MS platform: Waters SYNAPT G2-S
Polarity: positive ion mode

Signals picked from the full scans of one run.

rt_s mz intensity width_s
413 811.672 1.4e3 41
418 285.203 2.3e3 22
418 353.246 1.3e3 21
422 417.280 1.4e4 29
422 373.255 8.7e3 26
422 213.146 8.5e3 26
422 329.229 3.3e3 24
422 793.548 2.2e3 84
426 355.262 2.2e4 24
426 461.307 1.3e4 24
426 483.272 3.0e3 26
426 407.203 2.5e3 16
426 788.602 1.4e3 50
426 746.561 1.3e3 79
430 261.109 1.7e4 21
430 505.332 9.1e3 26
430 471.308 4.5e3 21
430 549.358 3.8e3 24
430 570.214 2.6e3 24
430 551.198 2.6e3 24
430 133.076 2.1e3 21
434 511.301 2.8e4 16
434 489.318 1.5e4 12
434 221.115 6.7e3 16
434 391.207 4.4e3 16
434 425.303 1.7e3 21
434 509.285 1.4e3 41
434 469.294 1.3e3 33
434 423.288 1.3e3 41
434 794.568 1.2e3 21
439 464.278 1.2e4 34
439 263.163 3.8e3 22
439 375.213 3.4e3 33
439 522.281 2.9e3 21
439 544.265 1.3e3 41
439 281.110 1.1e3 16
442 554.244 1.3e4 29
442 413.264 4.7e3 41
442 250.610 3.7e3 24
442 453.298 2.8e3 21
442 516.297 2.2e3 24
442 280.110 2.2e3 24
442 569.209 2.0e3 24
442 502.257 1.9e3 29
442 487.302 1.9e3 41
442 805.555 1.6e3 55
442 552.202 1.1e3 24
447 462.265 1.1e5 29
447 480.276 3.6e4 29
447 538.278 3.2e4 29
447 560.260 1.5e4 34
447 498.286 1.3e4 34
447 572.216 6.5e3 29
447 520.267 5.6e3 29
447 145.101 3.4e3 29
447 279.093 3.0e3 17
447 576.233 2.0e3 17
447 259.596 1.9e3 21
447 591.291 1.6e3 17
447 301.074 1.6e3 38
447 413.339 1.6e3 17
447 431.350 1.5e3 17
447 484.245 1.3e3 24
447 471.344 1.2e3 26
451 337.251 1.1e4 33
451 473.323 7.4e3 17
451 455.313 5.7e3 17
451 437.303 3.3e3 26
451 128.062 1.7e3 24
451 439.318 1.4e3 38
451 173.133 1.2e3 29
456 355.262 2.3e5 16
456 373.272 5.2e4 24
456 495.304 6.3e3 38
456 319.241 5.1e3 33
456 100.957 4.3e3 155
456 483.308 2.7e3 33
456 213.163 2.7e3 24
456 159.117 2.6e3 16
456 199.148 1.9e3 36
456 185.132 1.4e3 16
456 233.153 1.3e3 17
456 183.117 1.2e3 50
459 291.156 1.2e3 21
463 387.178 4.1e3 29
463 595.283 3.3e3 38
463 141.983 2.9e3 197
463 405.186 2.6e3 33
463 105.070 2.5e3 16
463 555.290 2.3e3 38
463 629.542 1.3e3 104
468 277.177 1.3e3 50
471 441.332 2.7e3 33
471 389.191 2.5e3 25
471 383.329 1.3e3 62
471 413.304 1.3e3 33
476 359.218 1.1e4 17
476 269.226 7.5e3 22
476 301.216 3.2e3 22
476 335.219 2.9e3 22
476 421.313 2.3e3 24
476 759.568 1.9e3 121
476 581.304 1.7e3 41
476 481.297 1.6e3 38
476 478.295 1.6e3 22
476 785.638 1.5e3 33
476 780.556 1.5e3 58
476 117.959 1.4e3 176
480 445.293 2.1e4 13
480 139.988 6.6e3 180
480 245.110 5.3e3 17
485 437.192 5.5e5 12
485 119.086 5.6e4 16
485 337.235 1.0e4 21
485 133.064 3.7e3 29
485 107.086 2.5e3 16
485 531.269 2.5e3 21
485 165.048 2.0e3 21
485 342.307 2.0e3 71
485 665.263 1.9e3 29
488 570.280 8.6e3 63
488 115.964 3.3e3 264
488 592.261 2.3e3 41
488 813.687 1.5e3 63
492 359.257 1.3e5 21
492 345.167 4.9e4 21
492 565.310 7.4e3 55
492 343.223 2.0e3 21
492 315.192 1.9e3 38
492 303.232 1.6e3 12
492 794.553 1.4e3 50
497 643.282 1.5e4 80
497 540.303 9.2e3 34
497 546.280 3.8e3 88
497 603.290 3.3e3 73
497 285.220 3.1e3 12
497 619.284 1.4e3 50
497 568.261 1.2e3 75
497 339.113 1.2e3 34
500 623.314 1.7e4 71
500 583.321 1.3e4 71
500 341.304 8.8e3 67
500 621.298 4.4e3 71
500 526.312 3.0e3 81
500 659.252 2.1e3 67
500 317.210 2.0e3 38
505 494.322 1.6e5 14
505 359.239 4.2e4 14
505 516.304 2.0e4 14
505 299.218 6.0e3 17
505 457.230 3.5e3 26
505 532.277 2.9e3 26
505 533.280 1.7e3 25
505 639.283 1.7e3 79
505 581.306 1.5e3 33
505 390.992 1.2e3 62
509 385.273 7.5e5 17
509 184.073 1.4e5 17
509 128.062 2.3e3 38
509 131.086 1.5e3 59
509 118.065 1.3e3 80
514 544.337 1.2e5 12
514 361.272 2.8e4 59
514 566.318 2.2e4 12
514 502.290 1.9e4 16
514 547.283 1.9e3 63
518 520.337 8.6e5 12
518 542.319 1.3e5 21
518 387.287 1.2e5 30
518 478.290 6.5e4 17
518 410.756 1.4e4 21
518 337.273 1.1e4 17
518 462.265 4.0e3 16
518 421.275 3.1e3 16
518 124.964 2.7e3 136
522 577.389 4.9e5 16
522 621.415 4.3e5 16
522 533.363 4.0e5 16
522 665.441 2.7e5 16
522 709.467 1.4e5 16
522 637.389 8.2e4 16
522 572.434 8.0e4 16
522 616.460 7.4e4 16
522 681.415 5.8e4 16
522 549.337 5.3e4 12
522 660.485 5.0e4 16
522 753.493 4.9e4 12
522 555.407 3.6e4 16
522 725.441 3.3e4 16
522 644.490 2.9e4 16
522 769.468 1.3e4 12
522 177.112 4.2e3 18
522 464.281 2.9e3 73
522 721.349 1.8e3 25
522 766.441 1.5e3 26
527 401.286 5.7e5 18
527 357.260 4.3e5 12
527 445.312 4.3e5 18
527 489.337 2.6e5 18
527 313.234 1.5e5 18
527 468.387 3.4e4 18
527 505.311 2.9e4 18
527 461.285 2.5e4 18
527 269.208 2.3e4 25
527 373.233 1.2e4 18
527 329.207 6.9e3 16
527 133.086 6.7e3 30
527 363.286 6.2e3 18
527 708.403 4.1e3 30
527 645.330 3.1e3 86
527 439.340 1.8e3 72
530 303.231 4.7e4 14
530 576.327 1.0e4 21
530 780.425 6.3e3 18
530 724.399 4.4e3 18
530 690.392 4.3e3 18
530 706.387 2.4e3 26
530 722.419 2.2e3 25
530 277.216 2.2e3 34
530 782.434 1.7e3 26
530 829.556 1.5e3 39
530 667.312 1.3e3 68
530 126.960 1.2e3 121
535 496.339 8.1e6 18
535 518.319 1.1e6 18
535 478.327 4.1e5 18
535 454.291 2.2e5 18
535 184.073 1.7e5 18
535 104.107 1.5e5 18
535 459.246 9.7e4 18
535 534.292 8.6e4 18
535 313.273 7.9e4 18
535 282.278 8.0e3 25
535 125.000 7.5e3 26
539 459.327 3.1e4 13
539 415.301 3.0e4 13
539 530.321 2.6e4 18
539 371.276 2.6e4 13
539 327.250 1.4e4 13
539 610.333 4.8e3 26
539 820.454 3.1e3 55
539 475.300 2.8e3 25
544 522.353 2.6e6 16
544 480.306 3.9e5 13
544 544.335 2.8e5 16
544 636.384 1.3e5 13
544 339.288 5.2e4 16
544 504.342 5.2e4 21
544 594.337 2.7e4 34
544 651.403 1.8e4 16
544 672.382 1.1e4 21
544 608.352 5.4e3 21
544 240.099 5.1e3 47
544 301.215 3.4e3 18
544 632.351 3.1e3 34
544 426.807 2.4e3 21
548 285.221 9.3e3 30
548 652.378 8.6e3 21
548 748.436 2.6e3 48
548 717.526 2.2e3 30
548 624.348 1.8e3 51
548 678.391 1.5e3 39
552 580.358 2.6e5 12
552 676.415 1.2e5 21
552 538.311 7.7e4 12
552 602.340 7.5e4 12
552 548.368 5.5e4 21
552 594.373 2.9e4 12
552 397.293 2.6e4 16
552 634.369 1.7e4 16
552 620.351 7.9e3 16
552 692.409 5.6e3 21
552 704.410 5.6e3 16
552 684.380 3.6e3 21
552 662.363 1.4e3 25
557 510.353 3.9e4 12
557 606.374 3.6e4 14
557 564.327 2.8e4 18
557 429.317 2.0e4 14
557 473.342 1.2e4 14
557 616.356 1.1e4 18
557 552.327 1.1e4 26
557 662.398 9.2e3 21
557 566.340 5.3e3 18
557 718.426 4.4e3 18
557 738.501 3.7e3 60
557 762.451 2.0e3 51
557 784.428 1.8e3 21
560 385.291 2.0e4 23
560 341.265 1.3e4 30
560 632.389 9.3e3 26
560 740.517 5.7e3 51
560 646.365 5.7e3 21
560 744.440 2.9e3 23
560 629.544 2.4e3 60
560 623.373 2.1e3 47
560 730.424 1.9e3 21
560 818.561 1.7e3 21
560 804.463 1.4e3 26
565 782.566 9.1e5 46
565 808.581 1.5e5 55
565 764.519 1.4e5 47
565 786.595 4.6e4 59
565 790.534 4.3e4 47
565 768.550 4.1e4 51
565 744.550 2.3e4 51
565 623.500 2.1e4 47
565 786.500 2.0e4 51
565 385.272 1.8e4 18
565 770.563 1.6e4 51
565 636.384 1.2e4 18
565 815.695 1.0e4 51
565 813.680 1.0e4 51
565 785.649 9.8e3 42
565 634.404 8.0e3 14
565 759.634 6.9e3 47
565 670.607 6.8e3 39
565 716.519 6.7e3 51
565 627.531 6.7e3 51
565 630.615 6.6e3 39
565 649.515 6.3e3 56
565 762.589 5.7e3 46
565 787.663 5.6e3 46
565 796.580 5.4e3 60
565 757.552 5.0e3 68
565 718.533 4.6e3 51
565 742.533 4.5e3 47
565 603.531 4.1e3 47
565 833.580 3.7e3 64
565 802.475 3.3e3 47
565 801.677 3.1e3 44
565 773.648 2.7e3 42
565 702.391 2.6e3 25
565 599.500 2.1e3 98
565 651.528 2.0e3 42
565 788.465 1.8e3 39
565 648.627 1.5e3 42
565 817.552 1.4e3 26
565 601.515 1.2e3 102
569 646.404 2.8e4 23
569 297.239 1.9e4 17
569 575.410 1.1e4 12
569 619.436 7.2e3 12
569 658.403 6.5e3 35
569 674.398 6.0e3 30
569 716.445 5.8e3 12
569 746.460 5.6e3 17
569 811.665 5.1e3 47
569 303.230 4.9e3 30
569 738.427 4.8e3 25
569 663.460 4.4e3 12
569 799.664 4.4e3 51
569 813.520 4.0e3 43
569 801.686 2.1e3 35
569 758.458 2.1e3 23
569 788.666 2.1e3 56
569 264.268 1.9e3 37
569 783.519 1.6e3 51
569 782.682 1.6e3 30
569 714.504 1.5e3 51
569 399.346 1.2e3 35
569 804.490 1.2e3 25
574 524.369 5.8e6 16
574 546.351 7.5e5 16
574 482.322 2.4e5 12
574 562.324 1.3e5 16
574 506.358 1.2e5 16
574 443.332 7.1e4 16
574 399.307 6.3e4 16
574 487.278 6.2e4 16
574 464.312 5.3e4 12
574 341.304 4.3e4 12
574 487.359 3.9e4 16
574 104.107 3.6e4 25
574 355.281 2.8e4 21
574 531.384 1.8e4 16
574 517.369 1.8e4 21
574 466.408 1.3e4 16
574 561.394 1.2e4 21
574 422.382 1.1e4 12
574 459.307 1.1e4 12
574 503.332 9.9e3 16
574 510.434 9.4e3 12
574 415.280 8.5e3 12
574 526.428 5.0e3 12
574 533.341 4.8e3 34
574 814.524 4.8e3 21
574 808.529 4.7e3 35
574 636.418 3.7e3 30
574 371.255 3.4e3 17
574 591.384 3.4e3 25
574 378.357 2.8e3 17
574 836.495 1.7e3 21
578 664.416 2.3e4 21
578 703.466 2.3e4 17
578 504.304 2.3e4 17
578 700.413 1.2e4 16
578 679.435 1.1e4 21
578 665.511 5.6e3 26
578 622.368 5.1e3 47
